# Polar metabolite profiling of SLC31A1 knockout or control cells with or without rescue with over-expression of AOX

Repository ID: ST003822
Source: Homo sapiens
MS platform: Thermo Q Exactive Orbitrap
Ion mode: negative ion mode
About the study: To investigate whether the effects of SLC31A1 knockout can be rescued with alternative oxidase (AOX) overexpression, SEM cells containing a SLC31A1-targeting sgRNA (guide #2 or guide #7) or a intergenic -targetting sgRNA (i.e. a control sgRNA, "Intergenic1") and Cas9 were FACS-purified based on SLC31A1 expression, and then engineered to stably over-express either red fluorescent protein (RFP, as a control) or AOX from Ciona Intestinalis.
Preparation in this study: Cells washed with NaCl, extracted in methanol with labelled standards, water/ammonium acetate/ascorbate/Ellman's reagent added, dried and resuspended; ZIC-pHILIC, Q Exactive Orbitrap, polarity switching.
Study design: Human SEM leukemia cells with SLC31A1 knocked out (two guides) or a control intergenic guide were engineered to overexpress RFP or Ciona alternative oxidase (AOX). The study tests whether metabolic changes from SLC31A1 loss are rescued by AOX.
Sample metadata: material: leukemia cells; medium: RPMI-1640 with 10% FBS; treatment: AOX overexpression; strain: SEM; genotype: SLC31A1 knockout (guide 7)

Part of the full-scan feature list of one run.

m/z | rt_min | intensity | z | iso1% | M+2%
378.989 | 6.92 | 1.6e5 | - | - | -
417.949 | 6.92 | 1.1e5 | - | - | -
142.015 | 6.94 | 6.3e5 | - | - | -
136.041 | 6.94 | 2.9e5 | - | - | -
161.036 | 6.94 | 2.2e5 | - | - | -
103.040 | 6.94 | 1.9e5 | - | - | -
245.039 | 6.94 | 1.9e5 | - | - | -
220.083 | 6.94 | 1.3e5 | - | - | -
319.003 | 6.94 | 1.1e5 | - | - | -
101.061 | 6.94 | 1.1e5 | - | - | -
277.019 | 6.94 | 9.1e4 | - | - | -
390.037 | 6.96 | 1.1e6 | - | - | -
277.009 | 6.96 | 3.9e5 | - | - | -
409.044 | 6.96 | 2.5e5 | - | - | -
274.025 | 6.96 | 1.8e5 | - | - | -
116.072 | 6.97 | 1.0e6 | - | - | -
163.061 | 6.97 | 7.5e5 | - | - | -
122.086 | 6.97 | 7.4e5 | - | - | -
287.041 | 6.97 | 5.7e5 | - | - | -
334.023 | 6.97 | 3.7e5 | - | - | -
189.041 | 6.97 | 3.2e5 | - | - | -
289.038 | 6.97 | 2.8e5 | - | - | -
361.023 | 6.97 | 2.7e5 | - | - | -
291.036 | 6.97 | 2.6e5 | - | - | -
294.994 | 6.97 | 1.9e5 | - | - | -
593.960 | 6.97 | 1.8e5 | - | - | -
157.014 | 6.97 | 1.5e5 | - | - | -
137.105 | 6.97 | 1.4e5 | - | - | -
313.057 | 6.97 | 1.4e5 | - | - | -
377.054 | 6.97 | 1.4e5 | - | - | -
212.003 | 6.97 | 1.3e5 | - | - | -
274.057 | 6.97 | 1.1e5 | - | - | -
185.046 | 6.97 | 8.8e4 | - | - | -
280.983 | 6.97 | 7.6e4 | - | - | -
255.063 | 6.97 | 7.6e4 | - | - | -
273.024 | 6.97 | 7.2e4 | - | - | -
146.046 | 6.99 | 1.3e6 | - | - | -
217.021 | 6.99 | 6.6e5 | - | - | -
152.996 | 6.99 | 4.0e5 | - | - | -
123.009 | 6.99 | 3.0e5 | - | - | -
154.003 | 6.99 | 3.0e5 | - | - | -
394.754 | 6.99 | 2.4e5 | - | - | -
291.008 | 6.99 | 2.2e5 | - | - | -
315.036 | 6.99 | 2.1e5 | - | - | -
237.062 | 6.99 | 2.1e5 | - | - | -
423.059 | 6.99 | 2.1e5 | - | - | -
273.062 | 6.99 | 1.9e5 | - | - | -
126.905 | 6.99 | 1.9e5 | - | - | -
144.030 | 6.99 | 1.7e5 | - | - | -
431.095 | 6.99 | 1.6e5 | - | - | -
291.053 | 6.99 | 1.6e5 | - | - | -
91.029 | 6.99 | 1.5e5 | - | - | -
126.986 | 6.99 | 1.5e5 | - | - | -
153.946 | 6.99 | 1.4e5 | - | - | -
77.013 | 6.99 | 1.4e5 | - | - | -
277.145 | 6.99 | 1.1e5 | - | - | -
89.002 | 6.99 | 1.1e5 | - | - | -
229.959 | 6.99 | 9.6e4 | - | - | -
385.089 | 6.99 | 8.7e4 | - | - | -
270.101 | 6.99 | 8.1e4 | - | - | -
555.022 | 7.01 | 5.1e5 | 1 | 21 | -
334.050 | 7.01 | 1.2e5 | - | - | -
275.997 | 7.02 | 5.4e5 | - | - | -
150.002 | 7.02 | 4.0e5 | - | - | -
76.012 | 7.02 | 2.8e5 | - | - | -
205.036 | 7.02 | 2.2e5 | - | - | -
319.988 | 7.02 | 2.1e5 | - | - | -
288.918 | 7.02 | 1.9e5 | - | - | -
221.067 | 7.02 | 1.4e5 | - | - | -
173.028 | 7.02 | 1.4e5 | - | - | -
139.005 | 7.02 | 1.1e5 | - | - | -
363.095 | 7.02 | 8.0e4 | - | - | -
505.066 | 7.02 | 7.4e4 | - | - | -
305.052 | 7.04 | 5.6e5 | - | - | -
289.029 | 7.04 | 9.2e5 | - | - | -
333.047 | 7.04 | 8.0e5 | - | - | -
112.988 | 7.04 | 7.6e5 | - | - | -
366.996 | 7.04 | 3.3e5 | - | - | -
130.087 | 7.04 | 3.1e5 | - | - | -
278.013 | 7.04 | 2.6e5 | - | - | -
234.034 | 7.04 | 2.3e5 | - | - | -
304.068 | 7.04 | 1.9e5 | - | - | -
349.078 | 7.04 | 1.8e5 | - | - | -
203.020 | 7.04 | 1.8e5 | - | - | -
320.063 | 7.04 | 1.8e5 | - | - | -
405.068 | 7.04 | 1.7e5 | - | - | -
726.997 | 7.04 | 1.6e5 | - | - | -
495.063 | 7.04 | 1.2e5 | - | - | -
315.072 | 7.04 | 1.2e5 | - | - | -
232.054 | 7.04 | 1.1e5 | - | - | -
116.007 | 7.04 | 1.1e5 | - | - | -
298.003 | 7.04 | 1.0e5 | - | - | -
359.063 | 7.06 | 2.0e5 | - | - | -
385.053 | 7.06 | 1.3e5 | - | - | -
465.069 | 7.06 | 9.6e4 | - | - | -
380.987 | 7.07 | 1.1e6 | 1 | 16 | -
85.030 | 7.07 | 1.0e6 | - | - | -
321.001 | 7.07 | 9.6e5 | 1 | 36 | 14
335.063 | 7.07 | 9.2e5 | - | - | -
165.997 | 7.07 | 6.2e5 | - | - | -
